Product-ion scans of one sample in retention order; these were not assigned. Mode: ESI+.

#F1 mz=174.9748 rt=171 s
(138.9514 10000)
(156.9624 7852)
(174.9747 3821)
(127.0015 3142)
(120.9405 2566)
(122.9499 2566)
(140.9629 2566)
(141.0710 2512)
(139.9497 2408)
(92.9014 2356)
(106.9633 2303)
(120.9483 1990)
(140.9151 1937)
(158.9610 1937)
(133.9255 1885)
(53.9345 837)

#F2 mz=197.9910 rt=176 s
(174.9703 10000)
(156.9633 8569)
(134.9446 6387)
(157.9618 4873)
(187.0269 4033)
(180.0863 3782)
(158.9736 3613)
(155.0780 3530)
(154.0437 3362)
(193.0658 3276)
(117.9329 3025)
(168.9618 2942)
(194.9064 2856)
(116.9321 2605)
(131.9520 2522)
(138.9567 2269)
(177.9347 2185)
(189.0492 2185)
(150.0264 2017)
(116.9752 1093)

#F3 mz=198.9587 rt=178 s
(138.9512 10000)
(156.9617 5146)
(120.9428 3750)
(174.9670 3677)
(146.9730 3381)
(106.9923 3235)
(151.0081 3235)
(134.9419 3162)
(122.9434 3088)
(158.9562 3088)
(194.9955 3015)
(140.9592 2720)
(101.9556 2646)
(148.9485 2354)
(100.9512 2279)
(138.9939 2206)
(170.9818 1617)
(115.0523 1323)

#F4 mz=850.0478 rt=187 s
(807.9979 10000)
(809.0051 3569)
(586.7208 1821)
(332.2930 1525)
(695.1755 1525)
(769.2477 1525)
(413.2714 1338)
(563.9595 1338)
(810.0037 1338)
(766.9475 1301)
(763.9519 1263)
(441.9623 1227)
(728.0543 1227)
(736.9261 1190)
(850.0575 1190)
(665.7292 1152)
(806.9036 1115)
(714.8180 1041)
(805.5925 1041)
(814.1906 1041)
(827.2993 1003)
(573.8860 967)

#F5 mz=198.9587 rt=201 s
(174.9721 10000)
(138.9640 5381)
(156.9665 5264)
(162.9353 3918)
(176.9854 3508)
(116.9342 3101)
(125.9807 3101)
(122.9485 2925)
(141.9352 2808)
(134.9431 2690)
(165.0891 2690)
(155.9764 2632)
(166.9603 2632)
(142.1392 2573)
(141.0663 2456)
(114.9519 2397)
(193.9378 2397)
(138.9491 2339)
(148.9459 2280)
(106.9950 2164)
(135.0865 2164)
(183.1736 2047)

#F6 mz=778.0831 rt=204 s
(693.9919 10000)
(694.9911 4358)
(447.2749 3931)
(451.0882 3247)
(733.9528 3247)
(449.9560 3162)
(736.0341 3162)
(756.9916 3162)
(538.9923 2649)
(555.8304 2649)
(694.0627 2649)
(381.0113 2393)
(547.7515 2393)
(583.8071 1965)
(602.7764 1624)

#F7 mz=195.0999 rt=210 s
(138.9507 10000)
(156.9672 6851)
(109.0628 4722)
(131.0207 3889)
(97.9914 3796)
(125.0330 3704)
(174.9786 3333)
(96.9892 3240)
(154.9390 3240)
(159.0286 2871)
(136.9760 2778)
(174.9576 2593)
(101.9494 2500)
(116.9793 2500)
(186.9314 2314)
(120.9519 1204)

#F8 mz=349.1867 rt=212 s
(349.1847 10000)
(248.9463 3164)
(230.9234 3108)
(136.9737 2937)
(286.9155 2881)
(218.8985 2598)
(252.1407 2429)
(274.8412 2373)
(109.0690 2317)
(191.1868 2317)
(156.9797 2090)
(197.0516 1978)
(114.0998 1921)
(218.9544 1752)
(247.0375 1752)
(239.0787 1582)
(258.9461 1582)
(204.8923 1469)
(145.0200 1243)
(236.0662 904)
(167.1875 678)

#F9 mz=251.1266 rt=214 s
(234.9520 10000)
(198.9300 6753)
(199.9118 4900)
(190.9421 3840)
(159.0011 3311)
(150.9688 3245)
(177.9163 3245)
(234.9819 3047)
(140.9221 2981)
(180.8964 2981)
(235.9448 2915)
(161.0531 2781)
(187.9806 2715)
(204.0784 2715)
(184.9043 2649)
(168.0276 2583)
(217.9455 2517)
(121.0986 2384)
(184.9665 2318)
(137.9585 2252)
(163.0217 1920)
(177.0754 1854)

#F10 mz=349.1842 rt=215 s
(349.1791 10000)
(284.8795 2512)
(296.8819 2512)
(297.9218 2463)
(109.1044 2217)
(255.8647 2217)
(269.9598 2217)
(343.2182 2168)
(136.9574 2118)
(321.3797 2118)
(159.0814 2069)
(234.8385 2069)
(260.8650 2020)
(347.2417 2020)
(194.1124 1970)
(237.1469 1970)
(247.9299 1871)
(142.9399 1823)
(260.8939 1823)
(222.9157 1774)
(282.8507 1774)
(286.9425 1774)

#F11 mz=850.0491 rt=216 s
(808.0001 10000)
(809.0035 2852)
(505.9365 1639)
(475.1665 1410)
(728.5854 1344)
(755.3608 1311)
(704.7797 1180)
(651.2294 1147)
(711.7238 1147)
(642.7446 1115)
(611.8209 1082)
(355.2614 1049)
(809.1151 1049)
(420.0312 984)
(355.0589 951)
(389.1350 951)
(702.7258 951)
(674.7976 918)
(522.2314 885)
(569.9207 885)
(812.9978 754)
(734.6526 590)

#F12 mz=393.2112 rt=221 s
(393.2091 10000)
(149.0241 1694)
(301.1734 1250)
(305.8579 1080)
(311.8531 1060)
(254.0816 975)
(233.1577 953)
(299.0289 953)
(292.8454 911)
(351.0869 869)
(209.1188 763)
(165.0071 720)
(158.9960 699)
(205.1345 678)
(305.1448 678)
(332.2018 678)
(391.2134 678)
(121.0284 572)
(150.0237 572)
(212.9788 530)
(354.8561 508)
(164.9202 381)

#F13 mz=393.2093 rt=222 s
(393.2096 10000)
(149.0238 1477)
(305.8824 901)
(327.9170 827)
(282.9946 783)
(354.8862 709)
(329.1761 679)
(141.1418 665)
(121.0679 635)
(116.9621 605)
(267.1677 576)
(254.9644 561)
(199.0262 547)
(298.8706 547)
(338.1448 532)
(270.8565 487)
(310.0002 487)
(176.8979 458)
(292.9613 458)
(290.8734 443)
(325.1692 443)
(311.1752 414)

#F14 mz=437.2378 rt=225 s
(437.2380 10000)
(435.2162 2844)
(325.3667 2795)
(232.0863 2417)
(309.1283 2417)
(100.9891 2275)
(359.8905 2275)
(395.1901 2085)
(305.8615 2037)
(171.0205 1991)
(287.1987 1991)
(352.9019 1943)
(178.0566 1896)
(215.9461 1848)
(381.6680 1848)
(281.1694 1754)
(229.0159 1659)
(342.8752 1564)
(361.8604 1564)
(136.0760 1516)
(343.9153 1516)
(375.1096 1516)

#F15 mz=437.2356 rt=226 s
(437.2349 10000)
(178.1894 1936)
(253.1593 1774)
(191.0740 1613)
(368.1305 1484)
(156.1354 1451)
(390.8681 1451)
(303.8182 1387)
(210.9823 1322)
(414.2101 1322)
(380.8985 1290)
(138.9842 1259)
(282.0813 1259)
(335.8539 1259)
(376.8694 1259)
(376.8269 1161)
(435.2218 1097)
(211.0575 1064)
(414.2830 1064)
(420.8431 1064)
(271.1448 1032)
(378.8619 1032)

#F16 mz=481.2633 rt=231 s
(481.2646 10000)
(363.9117 1608)
(324.1115 1576)
(301.1357 1383)
(159.0940 1318)
(202.0703 1254)
(296.0765 1190)
(336.8652 1158)
(381.0696 1125)
(331.2124 1061)
(295.1834 997)
(283.0517 933)
(356.8426 933)
(355.2165 804)
(452.2431 740)
(300.1556 675)
(479.2376 643)
(335.0376 579)
(159.1166 418)

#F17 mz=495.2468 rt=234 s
(495.2426 10000)
(408.1124 4131)
(171.1222 3840)
(332.8590 3767)
(354.8265 3262)
(394.1531 3262)
(424.3622 3044)
(442.7993 2971)
(403.4616 2827)
(322.8193 2610)
(386.8495 2610)
(347.8577 2391)
(364.8996 2391)
(316.8750 2319)
(435.2138 2319)
(285.1114 2246)
(342.0210 2174)
(377.1441 2174)
(354.1782 2029)
(437.2424 1884)
(213.1185 1812)
(312.9862 1812)

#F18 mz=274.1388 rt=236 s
(234.9499 10000)
(203.9163 5000)
(115.0051 4907)
(214.8911 4907)
(260.9099 4075)
(230.9082 3889)
(204.9350 3796)
(130.1042 3704)
(198.9672 3611)
(139.0734 3240)
(181.8827 3147)
(110.9771 3057)
(262.9327 3057)
(218.9897 2871)
(272.1489 2871)
(222.9869 2778)
(246.9686 2686)
(184.9583 1111)
(272.2603 1111)

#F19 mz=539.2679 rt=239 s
(498.4950 10000)
(507.5016 9482)
(539.2626 5776)
(507.9977 5557)
(251.1935 4443)
(398.8492 4443)
(361.9020 4221)
(442.4799 4221)
(395.4756 3926)
(266.9921 3777)
(433.4755 3777)
(445.8743 3777)
(480.4943 3777)
(480.9847 3704)
(416.2421 3630)
(489.5001 3630)
(519.0159 3555)
(451.4952 3481)
(498.9988 3408)
(509.0121 3408)
(537.2840 3408)
(412.6885 3333)

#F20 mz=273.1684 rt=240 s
(185.1181 10000)
(234.9534 4185)
(186.1241 3979)
(256.1721 3418)
(198.1344 2908)
(216.9485 2856)
(173.9351 2705)
(150.0946 2654)
(190.9998 2142)
(273.1723 2142)
(200.1088 2092)
(238.1595 2092)
(210.1333 2041)
(187.9724 1990)
(169.0120 1938)
(199.8921 1887)
(165.0226 1837)
(184.9313 1632)
(209.9516 1632)
(184.1229 1582)
(199.0740 1479)
(197.9411 1428)

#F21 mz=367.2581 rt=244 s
(185.1147 10000)
(193.0847 3435)
(167.0226 3191)
(133.1019 2944)
(297.9111 2883)
(145.0989 2761)
(223.0461 2761)
(240.1135 2700)
(326.1962 2700)
(281.1725 2576)
(205.1329 2515)
(213.0397 2515)
(186.1171 2332)
(191.1371 2208)
(136.9246 2086)
(262.9324 2086)
(337.9066 2086)
(233.9058 2025)
(287.1545 2025)
(227.1010 1902)
(235.9772 1902)
(165.1169 1841)

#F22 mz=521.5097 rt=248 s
(507.4949 10000)
(451.4816 8901)
(395.4755 8350)
(442.4849 5273)
(499.0003 5054)
(451.5139 4834)
(498.4946 4341)
(433.4780 3682)
(480.4813 3516)
(424.4767 3186)
(509.4927 3022)
(130.0520 2966)
(356.2186 2913)
(404.4695 2913)
(185.1641 2856)
(443.0169 2856)
(460.2054 2803)
(215.0521 2747)
(507.9933 2747)
(509.0077 2747)
(387.0020 2583)
(395.9964 2527)

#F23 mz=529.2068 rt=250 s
(321.1243 10000)
(322.1248 2404)
(484.1906 2280)
(136.0754 1835)
(292.1442 1757)
(338.1521 1492)
(277.1354 1428)
(485.1891 950)
(455.2108 743)
(339.1516 730)
(323.1272 723)
(395.1797 652)
(486.1870 646)
(441.2159 620)
(495.1524 594)
(428.1948 562)
(439.1667 543)
(146.0547 491)
(263.1204 478)
(440.1825 478)
(191.0825 471)
(248.1082 471)

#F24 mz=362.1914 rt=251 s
(183.1504 10000)
(156.1392 5610)
(161.0936 1777)
(197.0183 1742)
(205.1265 1672)
(153.9745 1603)
(315.8733 1603)
(258.9400 1567)
(296.8615 1567)
(339.2221 1533)
(347.2419 1533)
(297.1599 1394)
(302.8861 1394)
(151.1646 1359)
(179.9902 1359)
(285.1116 1359)
(341.2523 1359)
(318.2265 1324)
(149.9996 1219)
(250.1318 1219)
(318.1306 1219)
(325.1266 1219)

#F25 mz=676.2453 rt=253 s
(676.2516 10000)
(530.1846 6431)
(529.2106 6338)
(523.1659 6250)
(539.1912 5713)
(557.2007 5537)
(648.2599 5269)
(612.2451 4910)
(135.1142 4465)
(549.1920 4285)
(584.2322 4106)
(514.1825 4019)
(526.2188 3928)
(540.2177 3840)
(579.1040 3840)
(614.2554 3840)
(439.1672 3660)
(649.2743 3660)
(412.0461 3572)
(649.2348 3572)
(448.1931 3481)
(386.1607 3394)

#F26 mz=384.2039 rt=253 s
(205.1308 10000)
(384.2015 2815)
(178.1174 1246)
(133.0870 1160)
(183.1533 956)
(301.1426 922)
(313.8741 819)
(382.6993 819)
(266.0954 802)
(235.9073 785)
(177.0118 751)
(279.9195 751)
(316.1101 751)
(298.0353 734)
(341.2374 734)
(359.0115 734)
(205.0748 717)
(343.3694 717)
(156.1380 699)
(256.8686 699)
(111.9606 665)
(185.1127 665)

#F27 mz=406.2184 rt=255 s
(406.2173 10000)
(212.8542 2297)
(403.2259 1625)
(403.7139 1456)
(262.1202 1344)
(223.0852 1261)
(145.0800 1232)
(306.3806 1232)
(345.4009 1232)
(135.0541 1177)
(250.9256 1177)
(289.0942 1149)
(319.2177 1149)
(198.9084 1121)
(293.1353 1093)
(348.8904 1093)
(131.9656 1064)
(305.8687 1064)
(393.1619 1064)
(177.1125 1008)
(264.1187 1008)
(294.8963 980)

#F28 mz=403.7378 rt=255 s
(133.0879 10000)
(274.9766 6455)
(285.1753 6455)
(291.0501 6455)
(297.2284 6455)
(352.4349 6079)
(129.0191 5949)
(134.0913 5949)
(166.0905 5949)
(131.0678 5824)
(326.9737 5824)
(331.1690 5699)
(320.7308 5568)
(302.0517 5318)
(333.2585 5318)
(152.0443 5193)
(283.1354 5193)
(143.1208 5065)
(394.2163 4937)
(401.1303 4557)
(289.2262 4432)
(231.0657 4304)

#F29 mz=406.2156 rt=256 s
(406.2164 10000)
(403.2194 2681)
(102.0701 2297)
(304.0718 2297)
(358.8645 2256)
(179.0514 2170)
(144.0792 1958)
(290.0121 1958)
(121.0220 1873)
(211.2052 1873)
(292.8934 1744)
(366.8527 1744)
(260.9101 1702)
(271.1975 1617)
(300.9459 1575)
(326.9413 1575)
(397.1937 1575)
(292.8628 1532)
(343.2884 1532)
(403.7167 1532)
(222.8623 1489)
(330.3872 1489)

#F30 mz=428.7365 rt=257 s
(428.7312 10000)
(381.2874 1697)
(102.0721 1667)
(333.8766 1459)
(425.7327 1459)
(195.9135 1429)
(409.3115 1399)
(270.9354 1340)
(282.9714 1340)
(177.1258 1310)
(191.0576 1310)
(343.8528 1280)
(303.1389 1250)
(102.0560 1221)
(319.8866 1221)
(388.9153 1221)
(362.3833 1161)
(209.1076 1132)
(351.8896 1132)
(332.8699 1101)
(408.8687 1101)
(221.1245 1072)

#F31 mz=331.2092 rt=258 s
(251.9323 10000)
(260.9357 7729)
(247.2472 7125)
(245.1268 6972)
(212.1375 6667)
(95.0837 6368)
(207.9062 6062)
(184.9368 5305)
(229.0732 5305)
(272.9472 5305)
(173.0490 5153)
(244.8589 5153)
(258.8918 5153)
(142.0158 5000)
(318.8835 5000)
(329.1979 5000)
(85.0318 4850)
(226.9634 4850)
(272.0766 4850)
(202.8690 4698)
(216.0691 4396)
(128.0533 3941)

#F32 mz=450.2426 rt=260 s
(450.2400 10000)
(221.1334 2012)
(413.2614 1892)
(313.9976 1532)
(294.9031 1471)
(419.3504 1471)
(306.1612 1442)
(282.2386 1351)
(177.1264 1321)
(133.0918 1292)
(395.0387 1292)
(391.2778 1261)
(408.9210 1201)
(321.0873 1141)
(323.8286 1141)
(372.8544 1141)
(225.0186 1111)
(409.1826 1111)
(369.2620 1081)
(432.9165 1051)
(447.2309 1051)
(280.0027 1021)

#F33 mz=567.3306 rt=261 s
(567.3311 10000)
(441.9537 2664)
(565.3970 2500)
(386.9826 2391)
(471.1879 2283)
(565.3387 2283)
(415.0250 2228)
(230.8963 2174)
(368.9446 2119)
(498.2436 2119)
(433.8737 2065)
(295.1664 2010)
(455.3213 2010)
(456.8429 1902)
(512.1199 1902)
(357.9940 1740)
(459.4160 1740)
(542.9922 1685)
(296.9402 1631)
(495.0721 1631)
(310.9930 1522)
(313.1130 1522)

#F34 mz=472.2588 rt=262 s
(472.2568 10000)
(413.2605 2300)
(189.0820 1725)
(144.0737 1693)
(397.9000 1630)
(283.8224 1565)
(341.8958 1438)
(427.7061 1406)
(134.0844 1342)
(259.1577 1342)
(190.9311 1310)
(406.0403 1310)
(430.8897 1278)
(188.1035 1182)
(365.3826 1182)
(393.0317 1182)
(424.8420 1182)
(463.2377 1182)
(396.3571 1118)
(293.1659 1086)
(313.1940 1086)
(377.8943 1086)

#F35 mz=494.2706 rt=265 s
(494.2688 10000)
(102.0692 4485)
(306.8965 3455)
(458.8063 3213)
(215.1456 2969)
(312.8913 2849)
(442.8246 2849)
(396.8448 2788)
(132.0754 2666)
(133.0848 2666)
(386.8887 2666)
(422.7934 2666)
(429.3461 2666)
(384.8322 2605)
(384.8795 2546)
(350.8898 2424)
(411.0732 2424)
(383.8919 2363)
(139.0735 2303)
(280.9095 2303)
(414.8022 2303)
(450.9364 2303)

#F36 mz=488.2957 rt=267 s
(488.2904 10000)
(336.8618 3682)
(343.8492 3403)
(198.0757 3333)
(239.1374 3193)
(392.8346 3193)
(337.9000 3125)
(181.0866 3057)
(365.0556 3057)
(391.4000 2986)
(376.2557 2847)
(366.0374 2778)
(375.8968 2708)
(436.2318 2708)
(440.9042 2708)
(376.8003 2639)
(267.9298 2568)
(371.8713 2500)
(369.8552 2361)
(397.8366 2361)
(413.2667 2361)
(444.1910 2291)

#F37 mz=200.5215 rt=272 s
(140.9607 10000)
(157.9563 5737)
(139.9632 4729)
(116.9748 4651)
(158.9659 4109)
(109.1023 4031)
(156.9736 4031)
(143.0470 3953)
(116.9256 3799)
(124.9952 3799)
(138.9608 3799)
(140.1424 3643)
(168.9670 3643)
(137.9655 3567)
(128.0758 3489)
(175.9740 3489)
(45.9206 3333)
(105.0697 3333)
(180.1369 3333)
(193.1181 3333)
(103.0638 3257)
(111.9690 3257)

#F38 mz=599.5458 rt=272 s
(599.5435 10000)
(407.8831 2178)
(293.9911 2089)
(328.8693 2089)
(185.1127 2000)
(149.0552 1912)
(289.0670 1912)
(513.0345 1912)
(374.0119 1823)
(449.0151 1777)
(528.8609 1777)
(221.1392 1511)
(229.0882 1511)
(210.1189 1422)
(217.0179 1422)
(488.4164 1378)
(433.8155 1333)
(461.4230 1333)
(532.1754 1333)
(429.9481 1289)
(567.9030 1200)
(444.7823 1111)

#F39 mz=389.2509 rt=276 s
(389.2520 10000)
(149.0242 1997)
(180.9045 891)
(311.8993 842)
(305.0305 809)
(171.1040 792)
(228.8715 792)
(193.0629 743)
(317.1834 743)
(240.0955 726)
(346.1931 726)
(317.9105 693)
(95.0837 676)
(278.9780 676)
(271.8600 660)
(215.0639 643)
(342.1978 627)
(385.2697 627)
(214.0115 611)
(209.0961 594)
(319.2285 594)
(239.1527 578)

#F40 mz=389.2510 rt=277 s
(389.2513 10000)
(149.0225 4194)
(286.1039 1488)
(302.9000 1317)
(387.2466 1171)
(307.1302 1122)
(303.8776 1097)
(221.9156 1073)
(319.9579 1073)
(181.0813 1024)
(242.9071 1024)
(139.1111 1000)
(283.0652 1000)
(76.0091 975)
(258.9304 975)
(273.9809 927)
(273.1414 903)
(191.9694 878)
(272.1654 878)
(234.1499 781)
(351.0912 781)
(373.1928 781)

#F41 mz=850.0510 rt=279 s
(807.9978 10000)
(809.0012 2231)
(683.4752 1460)
(567.2110 1295)
(134.9963 1267)
(708.8755 1212)
(698.6588 1185)
(288.0191 1074)
(808.1320 1047)
(809.0590 1047)
(740.7126 1019)
(809.9807 1019)
(241.0617 964)
(406.9151 964)
(765.9778 964)
(662.1083 937)
(687.9052 854)
(656.7061 826)
(850.0484 799)
(600.9310 771)
(683.2775 771)
(553.8569 744)

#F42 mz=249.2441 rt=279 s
(140.1437 10000)
(188.9178 4114)
(134.9431 3689)
(174.9709 3262)
(98.9930 3191)
(185.0640 3191)
(230.9417 3120)
(160.0419 2908)
(247.0814 2766)
(159.0338 2695)
(209.0442 2554)
(109.1044 2411)
(210.8871 2340)
(158.9033 1844)
(152.9463 1772)
(135.0541 1064)

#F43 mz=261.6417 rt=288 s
(131.0388 10000)
(172.9912 9620)
(219.0897 8678)
(101.9513 8490)
(109.1022 8490)
(191.0574 8490)
(200.9795 8490)
(186.0845 8298)
(260.1034 8298)
(172.9441 8110)
(251.9351 7923)
(62.8936 7356)
(154.9315 7168)
(223.1057 7168)
(190.8923 6793)
(139.1132 6601)
(244.9382 6601)
(198.9587 6413)
(202.0956 6413)
(136.9223 6226)
(180.9845 6226)
(226.9212 6226)

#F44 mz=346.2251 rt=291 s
(230.1396 10000)
(116.0705 4016)
(135.0031 3931)
(194.9034 3931)
(232.9360 3845)
(132.9780 3760)
(212.1606 3760)
(102.0529 3503)
(256.9737 3333)
(286.1813 3162)
(168.8929 3076)
(174.0728 2905)
(189.0599 2820)
(286.2146 2820)
(231.1412 2734)
(299.1253 2734)
(285.1146 2649)
(197.1326 2563)
(233.9578 2563)
(241.9182 2563)
(220.8699 2136)
(235.1313 2051)

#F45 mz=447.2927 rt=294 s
(447.2942 10000)
(319.8933 1038)
(379.7921 767)
(180.9711 737)
(219.7679 662)
(364.8270 662)
(437.1836 646)
(327.8736 632)
(334.8515 616)
(241.1665 587)
(431.1041 587)
(358.1292 571)
(401.1736 571)
(445.3194 571)
(145.0966 541)
(237.1620 541)
(216.9679 526)
(359.2336 526)
(298.1862 511)
(336.0435 496)
(420.9042 496)
(422.7723 496)

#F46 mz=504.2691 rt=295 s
(504.2637 10000)
(226.1214 3572)
(225.8371 3376)
(280.1756 2986)
(337.2596 2922)
(313.2007 2856)
(191.1042 2793)
(222.8739 2661)
(101.0590 2338)
(387.3111 2338)
(430.3399 2273)
(464.2616 2273)
(200.8949 2208)
(418.0752 2208)
(219.1222 2142)
(342.1053 2142)
(426.8088 2142)
(393.8247 2013)
(459.3344 2013)
(278.9344 1818)
(438.8331 1753)
(450.3019 1688)

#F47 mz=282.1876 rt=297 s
(184.1125 10000)
(185.1192 7886)
(172.1103 3606)
(107.0868 3557)
(198.1318 2739)
(156.8949 2549)
(133.9691 2500)
(202.0646 2500)
(197.1187 2452)
(178.9182 2404)
(268.2294 2404)
(169.9914 2356)
(242.9534 2307)
(197.9747 2260)
(223.1534 2260)
(163.9097 2212)
(185.1533 2212)
(93.0721 2115)
(131.9564 2115)
(213.0777 2115)
(278.0477 2115)
(136.9364 2068)

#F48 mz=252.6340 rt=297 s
(234.9512 10000)
(240.9751 3555)
(91.0536 3132)
(147.1224 3132)
(181.9714 3132)
(121.1073 2952)
(159.0362 2771)
(216.9329 2771)
(155.0307 2710)
(131.0845 2590)
(200.9261 2529)
(217.9425 2529)
(134.9430 2410)
(139.0054 2350)
(201.1236 2350)
(206.1335 2350)
(137.0552 2289)
(183.9150 2229)
(198.9364 2229)
(105.0697 2108)
(126.9677 2108)
(135.1211 2108)

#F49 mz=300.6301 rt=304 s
(140.1434 10000)
(252.9220 6313)
(201.9515 6104)
(127.0732 5684)
(172.9940 5581)
(187.1138 5366)
(138.0566 4841)
(224.0969 4841)
(226.1275 4841)
(245.0956 4841)
(266.0499 4736)
(270.1626 4736)
(244.1523 4631)
(158.0113 4421)
(244.1306 4421)
(259.1255 4421)
(117.0655 4316)
(217.9396 4316)
(115.9762 4211)
(136.9317 4106)
(175.0261 4106)
(183.2112 4106)

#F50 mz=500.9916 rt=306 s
(499.2775 10000)
(358.1294 8843)
(385.2342 8843)
(109.0773 8460)
(499.3148 8270)
(137.9981 7881)
(235.1313 7692)
(382.9289 7692)
(413.8902 7692)
(383.1860 7308)
(469.2455 7308)
(499.1722 7114)
(481.2597 6535)
(209.1189 6346)
(427.0311 6151)
(443.4903 6151)
(226.9483 5962)
(255.0185 5768)
(349.6900 5768)
(359.1169 5768)
(404.8338 5000)
(485.1842 4808)

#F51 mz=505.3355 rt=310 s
(505.3351 10000)
(486.2506 858)
(476.2690 681)
(175.1498 630)
(212.1171 618)
(293.0363 605)
(333.2983 605)
(311.0875 593)
(119.0876 542)
(366.0904 517)
(440.5194 517)
(488.2622 517)
(433.5335 492)
(161.0353 467)
(300.8351 467)
(347.8909 467)
(425.2726 467)
(501.3000 467)
(191.1290 454)
(344.3288 454)
(485.2236 454)
(233.1548 441)

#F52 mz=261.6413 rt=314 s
(244.1365 10000)
(226.9241 8643)
(231.1471 6914)
(210.1158 6792)
(160.1247 6294)
(253.1353 6294)
(169.0713 5928)
(235.0856 5928)
(100.9670 5801)
(185.9746 5801)
(188.0732 5801)
(204.1293 5801)
(218.1010 5801)
(218.9247 5679)
(221.1390 5679)
(222.1405 5679)
(225.1049 5557)
(245.9311 5557)
(236.1454 5430)

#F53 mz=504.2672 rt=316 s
(504.2642 10000)
(486.2479 1148)
(204.0413 1104)
(187.1110 1082)
(289.1481 1082)
(279.0974 994)
(416.2298 927)
(486.3861 883)
(239.1402 861)
(502.4503 839)
(375.2021 817)
(272.8517 795)
(426.9529 795)
(502.7493 795)
(140.9291 773)
(281.2227 773)
(487.2551 729)
(145.0655 706)
(454.2640 706)
(277.1424 684)
(468.2500 684)
(502.1827 684)

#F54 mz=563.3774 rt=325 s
(563.3758 10000)
(283.0142 1925)
(194.0568 1177)
(487.0755 1052)
(264.2285 1016)
(221.1755 784)
(540.4718 784)
(103.0738 767)
(283.1352 767)
(560.2969 767)
(463.8330 731)
(548.2080 731)
(165.0941 677)
(349.6565 677)
(179.1045 660)
(265.0092 660)
(189.0900 624)
(448.8547 624)
(409.2347 606)
(444.3709 606)
(367.9435 588)
(220.9409 570)

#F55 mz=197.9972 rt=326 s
(120.9560 10000)
(156.9661 7983)
(130.9592 4460)
(138.9557 4460)
(174.9681 4316)
(116.9320 3596)
(140.9625 3452)
(141.0449 3167)
(166.0622 3167)
(174.9876 3167)
(177.9743 3167)
(150.9565 2878)
(149.9482 2734)
(113.0266 2661)
(176.9826 2661)
(182.9903 2590)
(158.9734 2517)
(152.9536 2374)
(86.9734 2302)
(169.0752 2302)
(104.9473 2158)
(183.1142 2086)

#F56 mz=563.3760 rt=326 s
(563.3767 10000)
(283.0178 2028)
(524.4623 731)
(409.0053 693)
(104.1049 655)
(561.3811 655)
(395.4777 617)
(438.8417 617)
(359.1999 554)
(426.2336 554)
(331.0421 529)
(353.0141 529)
(215.0258 491)
(327.8991 491)
(410.8307 491)
(425.4532 491)
(474.4205 491)
(263.2588 479)
(380.0717 479)
(265.0023 466)
(428.8510 466)
(450.8261 466)

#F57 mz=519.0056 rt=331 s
(451.4891 10000)
(498.4864 8560)
(480.4800 6514)
(498.9855 6211)
(395.4725 5986)
(386.4723 4697)
(312.9156 4395)
(250.1816 4167)
(374.2043 4167)
(395.4822 4092)
(457.9707 4092)
(508.0022 4016)
(289.1550 3940)
(507.4948 3865)
(512.2953 3789)
(133.0906 3711)
(480.9715 3711)
(271.1154 3560)
(357.6550 3484)
(516.3080 3484)
(304.9016 3408)
(317.1052 3408)

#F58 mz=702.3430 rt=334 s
(262.2544 10000)
(263.2541 4824)
(280.2589 4412)
(700.3593 3940)
(609.7692 3235)
(452.9667 3059)
(580.0521 3059)
(699.3659 3000)
(179.0672 2825)
(281.2628 2764)
(245.2356 2705)
(588.2973 2705)
(621.9293 2705)
(330.9115 2646)
(665.1582 2646)
(261.0480 2588)
(133.9806 2471)
(105.0676 2412)
(313.1161 2118)
(437.1794 2118)
(591.4442 2059)
(284.2950 2000)

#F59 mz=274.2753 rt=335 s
(234.9480 10000)
(131.0009 5913)
(256.2593 5474)
(274.2748 5474)
(222.1257 4233)
(116.0661 4014)
(126.9811 3940)
(149.0137 3650)
(220.1811 3503)
(242.9221 3213)
(119.0831 3140)
(134.9475 3140)
(160.9872 3140)
(181.9175 3140)
(252.9630 3140)
(173.9453 3066)
(212.2445 3066)
(198.1341 2993)
(140.9597 2920)
(183.0117 2920)
(198.9294 2920)
(257.2671 2920)

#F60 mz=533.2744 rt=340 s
(533.2714 10000)
(231.8741 3228)
(298.0730 3164)
(255.9761 2974)
(389.9048 2974)
(257.0855 2849)
(302.9689 2849)
(476.7817 2849)
(326.7900 2786)
(424.0053 2786)
(271.1449 2722)
(467.1439 2722)
(342.2491 2659)
(71.0333 2595)
(371.2112 2595)
(407.1638 2595)
(275.1184 2532)
(335.1505 2468)
(342.2086 2468)
(162.9352 2405)
(341.1601 2405)
(184.0770 2341)

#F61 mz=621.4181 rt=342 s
(621.4167 10000)
(437.1850 1566)
(150.0725 1454)
(409.9839 1141)
(422.8748 1119)
(614.7188 1096)
(467.4622 1074)
(238.9155 1029)
(359.2564 962)
(409.2105 962)
(419.1993 939)
(458.3242 917)
(484.2815 917)
(434.2051 872)
(442.7906 872)
(476.0778 850)
(539.0707 806)
(556.4733 806)
(177.1283 783)
(438.1951 783)
(263.2620 760)
(415.1626 760)

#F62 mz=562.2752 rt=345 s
(283.0195 10000)
(265.0096 1974)
(430.1447 1404)
(120.9650 1177)
(320.2487 911)
(333.8908 892)
(486.8691 892)
(266.0141 873)
(280.2757 873)
(396.2379 873)
(267.2719 854)
(417.8353 854)
(370.8315 835)
(559.1950 816)
(196.9594 797)
(302.2484 797)
(438.0831 797)
(267.0149 778)
(560.5136 778)
(175.1472 759)
(188.0269 759)
(307.6707 759)

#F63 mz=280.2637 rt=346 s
(210.1293 10000)
(212.9148 9121)
(176.8978 8770)
(145.0870 8599)
(117.0589 8247)
(88.9557 7896)
(115.9697 7896)
(145.0174 7896)
(197.1236 7896)
(198.1257 7720)
(204.0526 7720)
(216.9503 7720)
(156.0955 7368)
(168.9264 7192)
(237.9473 7017)
(168.0067 6841)
(145.0366 6489)
(176.1098 5967)
(224.1473 5967)
(182.0866 5439)
(134.0681 5264)
(236.8954 5264)

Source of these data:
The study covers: Acropora, Porites
Acquired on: maXis
This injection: extract: 70% methanol; setting: Flint island; transect sample: A; material: coral or algae tissue disc; method: maXis qTOF positive mode
Data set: Southern Line Islands Coral Interactions metabolome
